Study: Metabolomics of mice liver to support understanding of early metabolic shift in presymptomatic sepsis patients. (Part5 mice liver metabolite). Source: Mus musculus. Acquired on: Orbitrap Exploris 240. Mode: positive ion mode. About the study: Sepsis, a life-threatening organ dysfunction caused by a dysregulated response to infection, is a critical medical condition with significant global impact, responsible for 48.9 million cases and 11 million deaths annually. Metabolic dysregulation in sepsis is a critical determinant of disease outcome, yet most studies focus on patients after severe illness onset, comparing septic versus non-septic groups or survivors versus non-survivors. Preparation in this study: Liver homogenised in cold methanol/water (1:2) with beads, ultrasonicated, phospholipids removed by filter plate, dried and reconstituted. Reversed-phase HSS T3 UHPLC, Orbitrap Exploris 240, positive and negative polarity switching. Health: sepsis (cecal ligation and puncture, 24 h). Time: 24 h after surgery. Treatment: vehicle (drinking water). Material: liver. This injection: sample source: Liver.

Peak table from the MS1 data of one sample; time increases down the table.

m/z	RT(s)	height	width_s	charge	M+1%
385.154	617	4.2e5	4	1	21
87.083	617	4.1e5	5	-	-
283.263	617	3.9e5	173	-	-
326.269	617	1.8e5	8	-	-
305.269	617	1.6e5	4	-	-
394.214	617	1.5e5	3	-	-
127.112	617	1.3e5	20	-	-
410.348	617	1.1e5	3	-	-
631.393	617	8.3e4	10	2	77
249.206	617	8.2e4	43	-	-
135.117	617	7.8e4	15	-	-
587.868	617	7.8e4	15	-	-
469.295	617	6.9e4	6	-	-
194.115	618	4.3e5	7	-	-
311.295	618	1.6e5	7	-	-
322.295	618	9.3e4	3	-	-
154.123	618	8.8e4	8	-	-
281.210	618	8.5e4	8	-	-
352.246	618	8.2e4	5	-	-
325.235	618	1.8e5	6	-	-
527.403	618	1.6e5	19	2	72
135.080	618	9.4e4	4	-	-
265.253	618	9.3e4	24	-	-
137.096	618	9.0e4	18	-	-
472.780	618	8.5e4	6	-	-
123.055	618	7.4e4	7	-	-
585.240	619	9.2e4	14	-	-
187.133	619	8.9e4	7	-	-
197.154	619	8.3e4	28	-	-
70.073	619	7.0e4	11	-	-
136.990	620	7.6e4	20	-	-
370.295	620	2.7e5	9	-	-
557.348	620	9.1e4	4	-	-
111.080	620	8.7e4	38	-	-
225.185	620	7.8e4	13	-	-
544.340	621	3.7e5	5	1	35
399.272	621	1.0e5	7	-	-
521.829	621	8.8e4	18	-	-
253.142	621	7.3e4	31	-	-
590.426	621	7.1e4	5	-	-
114.066	622	7.7e4	9	-	-
127.075	622	7.8e4	24	-	-
237.221	622	7.5e4	19	-	-
294.920	623	7.7e5	3	-	-
507.794	623	5.8e5	4	-	-
521.773	623	5.3e5	5	-	-
481.817	623	1.8e5	4	-	-
115.039	623	1.5e5	39	-	-
414.322	623	1.3e5	10	-	-
458.348	623	1.0e5	8	-	-
359.243	623	7.9e4	9	-	-
300.290	623	7.0e4	11	-	-
491.309	623	6.9e4	5	-	-
502.374	624	9.0e4	7	-	-
570.356	624	2.2e5	5	-	-
246.862	624	8.8e4	28	-	-
609.380	625	9.7e4	79	-	-
134.959	625	9.1e4	71	-	-
463.343	625	1.1e5	14	-	-
144.983	625	9.3e4	16	-	-
321.240	625	8.1e4	3	-	-
548.452	625	8.0e4	44	-	-
441.330	626	1.1e5	15	-	-
512.795	626	9.1e4	33	-	-
267.195	626	8.6e4	32	-	-
284.267	626	7.9e4	21	-	-
199.133	626	7.2e4	16	-	-
364.342	627	5.3e5	5	1	22
471.236	627	4.7e5	5	1	18
444.299	627	3.3e5	5	-	-
449.254	627	2.7e5	5	-	-
487.211	627	1.9e5	4	-	-
347.316	627	1.5e5	5	-	-
446.801	627	7.2e4	15	-	-
481.817	627	8.7e4	8	-	-
109.065	627	7.3e4	11	-	-
526.431	627	7.0e4	19	-	-
371.101	628	4.5e5	5	1	32
543.842	628	9.8e4	17	-	-
403.127	628	9.3e4	3	-	-
297.279	628	8.5e4	34	-	-
505.891	629	8.9e4	7	-	-
193.143	629	7.5e4	20	-	-
228.232	631	4.4e5	7	-	-
733.550	631	8.4e4	4	-	-
587.868	631	7.3e4	4	-	-
347.126	631	7.6e4	7	-	-
285.298	631	7.4e4	37	-	-
361.222	631	7.1e4	5	-	-
314.268	632	1.8e5	4	-	-
144.066	632	9.5e4	223	-	-
99.044	632	9.4e4	30	-	-
99.080	632	7.9e4	5	-	-
129.048	632	7.6e4	9	-	-
415.211	633	7.8e4	7	-	-
440.869	633	7.3e4	9	-	-
600.698	633	7.1e4	6	-	-
253.180	634	8.2e4	25	-	-
129.055	634	7.7e4	10	-	-
531.237	635	1.2e5	4	-	-
488.325	635	7.8e5	5	1	25
408.368	635	5.5e5	5	1	29
515.262	635	3.0e5	5	-	-
493.280	635	2.2e5	5	-	-
601.471	635	1.7e5	5	-	-
391.342	635	1.0e5	4	-	-
394.316	635	9.5e4	3	-	-
505.390	636	1.6e5	18	-	-
384.193	636	1.0e5	4	-	-
193.970	636	7.6e4	3	-	-
379.238	637	4.6e5	5	1	28
250.086	637	3.0e5	5	-	-
557.445	637	2.1e5	6	-	-
362.211	637	1.9e5	5	-	-
241.216	637	1.7e5	5	-	-
631.393	637	8.8e4	17	-	-
434.852	637	8.7e4	6	-	-
457.400	637	7.3e4	3	-	-
193.122	637	7.1e4	12	-	-
512.416	637	6.2e5	6	1	35
546.356	637	2.3e5	5	-	-
323.916	637	8.9e4	73	-	-
354.270	637	8.2e4	38	-	-
135.080	638	1.2e5	9	-	-
517.779	638	1.2e5	21	-	-
258.214	638	1.1e5	61	-	-
97.101	638	1.0e5	18	-	-
211.206	638	1.0e5	3	-	-
109.065	638	1.0e5	9	-	-
359.243	638	9.2e4	14	-	-
121.101	638	9.2e4	22	-	-
137.096	638	9.0e4	41	-	-
103.050	638	8.7e4	3	-	-
564.359	638	8.3e4	20	-	-
291.195	638	7.7e4	14	-	-
119.086	638	7.6e4	9	-	-
624.237	638	7.6e4	23	-	-
70.073	638	7.4e4	22	-	-
155.107	639	5.7e5	7	-	-
188.128	639	3.2e5	5	-	-
173.117	639	2.8e5	8	-	-
352.246	639	1.6e5	5	-	-
189.112	639	1.3e5	9	-	-
142.123	639	1.3e5	3	-	-
320.279	639	1.2e5	3	-	-
771.477	639	1.1e5	4	2	89
210.110	639	8.0e4	5	-	-
297.279	639	7.5e4	12	-	-
194.115	639	6.9e5	6	-	-
341.209	639	1.8e5	4	-	-
187.133	639	1.4e5	16	-	-
469.393	640	1.5e5	5	-	-
776.573	641	1.2e5	16	-	-
363.311	641	8.8e4	5	-	-
315.134	641	7.0e4	4	-	-
507.793	642	7.5e5	4	-	-
368.425	642	3.1e5	66	-	-
502.839	642	2.4e5	4	-	-
727.450	642	1.7e5	6	2	117
457.350	642	1.5e5	4	-	-
749.464	642	1.3e5	5	2	102
760.463	642	7.7e4	32	-	-
183.174	642	7.2e4	26	-	-
287.269	642	7.0e4	9	-	-
532.351	643	7.0e5	4	1	27
452.395	643	6.5e5	5	1	32
732.547	643	2.2e5	6	1	45
261.221	643	1.7e5	5	-	-
565.855	643	8.9e4	10	-	-
543.842	643	8.6e4	12	-	-
279.232	643	1.7e5	19	-	-
209.190	643	7.7e4	37	-	-
225.185	643	7.7e4	6	-	-
144.983	643	7.0e4	21	-	-
688.521	644	3.1e5	5	1	41
401.338	644	2.5e5	4	-	-
115.039	644	1.6e5	39	-	-
287.149	644	8.7e4	96	-	-
503.800	644	8.4e4	8	-	-
336.311	644	7.0e4	13	-	-
514.376	644	7.0e4	6	-	-
705.438	645	2.7e5	6	2	80
483.377	645	1.1e5	20	-	-
495.224	645	8.7e4	9	-	-
644.494	646	4.5e5	5	1	35
683.424	646	3.7e5	6	2	78
369.429	646	9.2e4	59	-	-
557.348	646	7.7e4	16	-	-
833.589	647	9.9e4	10	-	-
193.143	647	9.9e4	14	-	-
193.970	647	7.2e4	7	-	-
600.468	647	5.5e5	5	-	-
661.411	647	5.0e5	6	2	73
198.185	647	9.8e4	83	-	-
521.828	647	7.4e4	5	-	-
243.195	647	7.2e4	16	-	-
507.794	648	7.8e5	3	-	-
219.174	648	8.4e4	60	-	-
277.180	648	7.8e4	3	-	-
632.276	648	7.5e4	5	-	-
177.956	648	7.0e4	6	-	-
556.442	648	6.5e5	5	-	-
701.409	648	1.0e5	145	-	-
127.075	648	7.9e4	18	-	-
98.079	648	7.1e4	13	-	-
103.050	648	7.0e4	18	-	-
639.398	649	6.2e5	6	2	79
496.421	650	6.6e5	5	1	30
576.378	650	2.8e5	5	1	30
89.964	650	7.0e4	8	-	-
617.385	651	7.2e5	6	2	83
471.796	651	2.2e5	5	-	-
694.496	651	1.1e5	205	-	-
565.855	651	1.0e5	4	-	-
477.301	651	8.6e4	12	-	-
468.389	652	5.2e5	7	-	-
503.822	652	3.7e5	3	-	-
507.793	652	2.2e5	3	-	-
716.516	652	1.2e5	19	-	-
485.356	652	1.2e5	5	-	-
609.881	652	9.0e4	7	-	-
70.073	652	8.0e4	5	-	-
111.080	652	7.9e4	19	-	-
113.096	652	7.6e4	12	-	-
595.372	652	8.1e5	6	2	69
358.308	652	1.0e5	8	-	-
363.311	652	8.3e4	5	-	-
190.988	652	7.1e4	6	-	-
99.080	652	7.1e4	18	-	-
424.363	653	3.7e5	7	-	-
463.342	653	1.6e5	5	-	-
296.899	653	7.3e4	9	-	-
336.326	654	3.1e5	13	-	-
89.085	654	9.9e4	12	-	-
319.284	654	8.6e4	30	-	-
267.231	654	8.2e4	43	-	-
472.781	654	7.6e4	5	-	-
291.232	654	1.2e5	5	-	-
631.393	654	7.3e4	7	-	-
503.887	655	9.7e4	8	-	-
463.844	655	8.9e4	5	-	-
679.341	655	7.6e4	13	-	-
415.211	655	7.1e4	5	-	-
540.447	656	3.8e5	5	1	32
441.330	656	1.7e5	5	2	58
277.179	656	8.1e4	19	-	-
551.345	656	8.7e5	6	2	65
628.463	656	1.9e5	7	1	37
620.404	656	1.9e5	5	-	-
365.303	656	9.2e4	18	-	-
558.403	656	9.0e4	7	-	-
518.812	656	7.0e4	7	-	-
399.358	658	4.8e5	5	1	27
197.154	658	8.8e4	37	-	-
88.022	658	7.9e4	16	-	-
109.065	658	7.4e4	16	-	-
514.377	658	9.6e4	5	-	-
421.340	658	9.6e4	3	-	-
129.055	658	8.4e4	26	-	-
479.371	658	7.8e4	5	-	-
246.862	658	7.6e4	9	-	-
114.066	658	7.5e4	20	-	-
529.332	659	7.7e5	6	2	67
584.437	659	2.5e5	6	1	32
776.572	659	2.0e5	5	1	39
658.510	659	9.8e4	9	-	-
397.304	659	9.7e4	5	-	-
354.270	659	8.4e4	38	-	-
267.195	659	7.4e4	13	-	-
468.289	660	1.1e5	5	-	-
469.295	660	8.1e4	37	-	-
183.138	660	8.1e4	9	-	-
732.547	660	3.0e5	5	1	47
193.122	660	8.2e4	22	-	-
213.160	660	7.9e4	34	-	-
584.473	661	2.3e5	5	-	-
492.364	661	9.1e4	4	-	-
258.214	661	7.3e4	11	-	-
507.319	662	5.6e5	6	2	73
664.427	662	1.5e5	3	-	-
332.860	662	9.9e4	47	-	-
85.101	662	8.8e4	31	-	-
253.214	662	6.9e5	5	1	17
688.521	662	4.9e5	5	1	35
255.232	662	4.2e5	7	1	20
237.221	662	1.8e5	6	-	-
242.248	662	1.1e5	4	-	-
221.117	662	9.3e4	52	-	-
470.351	662	8.3e4	7	-	-
315.134	662	7.8e4	5	-	-
277.214	662	7.1e4	5	-	-
485.306	663	3.5e5	6	-	-
231.232	663	9.0e4	3	-	-
644.494	664	6.5e5	5	1	32
183.174	664	7.9e4	29	-	-
472.780	664	7.2e4	9	-	-
144.983	664	7.0e4	8	-	-
496.384	664	2.0e5	7	-	-
952.578	664	1.8e5	6	1	80
579.362	664	8.0e4	7	-	-
479.371	664	7.1e4	4	-	-
628.500	665	7.7e4	3	-	-
543.842	665	7.5e4	6	-	-
106.086	665	7.4e4	14	-	-
269.211	665	7.3e4	39	-	-
600.468	666	8.0e5	5	1	35
496.340	666	1.9e5	5	-	-
429.240	666	1.6e5	11	-	-
286.274	666	1.1e5	8	-	-
708.457	666	1.1e5	4	-	-
521.829	666	9.5e4	16	-	-
167.034	666	9.1e4	8	-	-
495.224	666	8.9e4	9	-	-
413.266	666	9.1e5	13	1	32
908.552	666	2.8e5	5	1	71
672.490	666	1.6e5	6	-	-
84.044	666	9.0e4	55	-	-
503.822	667	3.9e5	3	-	-
521.773	667	2.1e5	10	-	-
470.812	667	1.8e5	7	-	-
471.795	667	1.7e5	9	-	-
422.327	667	1.2e5	11	-	-
463.293	667	9.8e4	5	-	-
136.990	667	8.7e4	9	-	-
98.079	667	7.9e4	3	-	-
312.362	668	1.8e5	9	-	-
452.358	668	1.5e5	5	-	-
193.970	668	7.3e4	17	-	-
864.526	668	3.9e5	6	1	56
87.077	668	2.3e5	28	-	-
358.368	668	1.6e5	5	-	-
150.027	668	9.9e4	81	-	-
600.697	668	8.1e4	21	-	-
477.301	669	7.5e4	6	-	-
113.132	669	7.3e4	8	-	-
71.086	670	2.8e5	20	-	-
352.321	670	8.1e4	6	-	-
631.392	670	8.1e4	12	-	-
230.183	670	7.5e4	8	-	-
285.298	670	8.3e4	18	-	-
820.500	671	4.3e5	6	1	59
292.285	671	4.1e5	5	-	-
503.799	671	7.8e4	16	-	-
300.290	671	7.3e4	5	-	-
185.154	671	7.2e4	11	-	-
297.241	671	2.2e5	5	-	-
407.337	671	1.4e5	5	-	-
513.322	671	1.1e5	88	-	-
512.316	671	1.0e5	5	-	-
306.300	671	8.1e4	3	-	-
172.170	671	7.7e4	17	-	-
585.440	671	7.5e4	3	-	-
243.195	671	7.2e4	24	-	-
189.112	671	7.1e4	3	-	-
678.338	672	4.5e5	95	1	20
637.305	672	2.8e5	5	1	27
535.335	672	9.9e4	44	-	-
113.096	672	8.6e4	11	-	-
89.085	672	7.1e4	18	-	-
363.311	673	6.0e5	5	1	20
776.473	673	4.2e5	6	1	51
659.288	673	2.7e5	6	-	-
389.306	673	1.2e5	3	-	-
257.247	673	9.6e4	132	-	-
529.332	673	8.5e4	14	-	-
573.358	673	8.3e4	7	-	-
123.055	673	8.3e4	16	-	-
675.261	673	1.3e5	5	-	-
336.311	674	7.0e5	5	1	18
699.267	674	2.8e5	90	-	-
495.224	674	8.0e4	5	-	-
135.117	674	7.8e4	20	-	-
296.899	674	7.3e4	18	-	-
540.411	675	2.4e5	6	-	-
492.364	675	8.2e4	11	-	-
181.987	675	7.8e4	17	-	-
327.078	675	7.0e4	12	-	-
732.447	675	3.3e5	6	1	57
543.842	675	8.2e4	12	-	-
579.362	676	7.2e4	10	-	-
137.096	677	8.1e4	30	-	-
479.371	677	7.7e4	26	-	-
551.345	677	7.7e4	5	-	-
325.199	677	7.1e4	8	-	-
269.248	677	3.6e5	6	1	21
309.240	677	1.3e5	9	-	-
556.342	677	1.3e5	5	-	-
470.351	677	1.0e5	5	-	-
315.253	677	9.4e4	12	-	-
183.138	677	8.0e4	20	-	-
187.096	677	7.7e4	10	-	-
230.183	677	7.2e4	3	-	-
237.185	677	7.2e4	10	-	-
688.421	678	2.8e5	6	1	50
557.348	678	1.2e5	16	-	-
448.337	678	8.0e4	5	-	-
280.263	679	2.2e5	6	-	-
600.698	679	8.0e4	11	-	-
213.185	679	7.2e4	11	-	-
75.811	679	7.0e4	41	-	-
